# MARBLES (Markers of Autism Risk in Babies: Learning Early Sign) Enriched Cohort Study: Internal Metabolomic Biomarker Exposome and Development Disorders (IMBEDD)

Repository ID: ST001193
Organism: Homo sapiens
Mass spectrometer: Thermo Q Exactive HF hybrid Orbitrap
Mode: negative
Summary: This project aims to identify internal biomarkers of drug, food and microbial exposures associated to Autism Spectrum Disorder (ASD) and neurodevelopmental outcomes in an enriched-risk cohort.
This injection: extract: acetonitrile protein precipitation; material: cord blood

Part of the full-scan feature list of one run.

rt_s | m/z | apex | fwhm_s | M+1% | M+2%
202 | 295.192 | 2.4e5 | 5 | 20 | -
203 | 117.211 | 1.7e5 | 2 | - | -
203 | 281.176 | 1.2e5 | 4 | - | -
203 | 231.082 | 6.8e4 | 53 | - | -
203 | 607.307 | 4.5e4 | 5 | - | -
203 | 453.323 | 3.7e4 | 4 | 33 | -
203 | 538.083 | 2.6e4 | 6 | - | -
203 | 407.317 | 1.4e5 | 4 | 30 | -
203 | 117.232 | 7.0e4 | 3 | - | -
203 | 554.312 | 3.1e4 | 2 | - | -
204 | 347.260 | 1.7e5 | 5 | 27 | -
204 | 538.548 | 2.4e4 | 5 | - | -
204 | 117.212 | 1.9e5 | 2 | - | -
204 | 850.565 | 1.7e5 | 31 | - | -
204 | 606.303 | 1.3e5 | 6 | - | -
204 | 528.287 | 9.0e4 | 6 | 26 | -
204 | 117.191 | 6.5e4 | 4 | - | -
204 | 622.279 | 4.6e4 | 6 | - | -
204 | 593.398 | 3.8e4 | 2 | - | -
204 | 620.320 | 3.3e4 | 4 | - | -
204 | 538.542 | 2.5e4 | 4 | - | -
204 | 221.053 | 2.2e4 | 2 | - | -
204 | 117.211 | 1.9e5 | 2 | - | -
204 | 164.012 | 1.2e5 | 15 | - | -
204 | 117.232 | 7.6e4 | 2 | - | -
205 | 141.986 | 1.1e5 | 18 | - | -
205 | 530.283 | 3.0e4 | 6 | - | -
205 | 119.046 | 3.0e4 | 2 | - | -
205 | 137.025 | 2.8e4 | 13 | - | -
205 | 607.386 | 2.4e4 | 3 | - | -
205 | 538.089 | 2.2e4 | 3 | - | -
205 | 591.392 | 4.4e5 | 3 | 39 | -
205 | 570.283 | 2.9e4 | 3 | - | -
205 | 482.255 | 2.8e4 | 4 | - | -
205 | 117.171 | 2.6e4 | 2 | - | -
205 | 117.214 | 1.6e5 | 1 | - | -
205 | 446.332 | 2.3e4 | 2 | - | -
205 | 856.610 | 3.9e4 | 8 | - | -
205 | 628.355 | 2.4e4 | 4 | - | -
205 | 696.296 | 2.2e4 | 2 | - | -
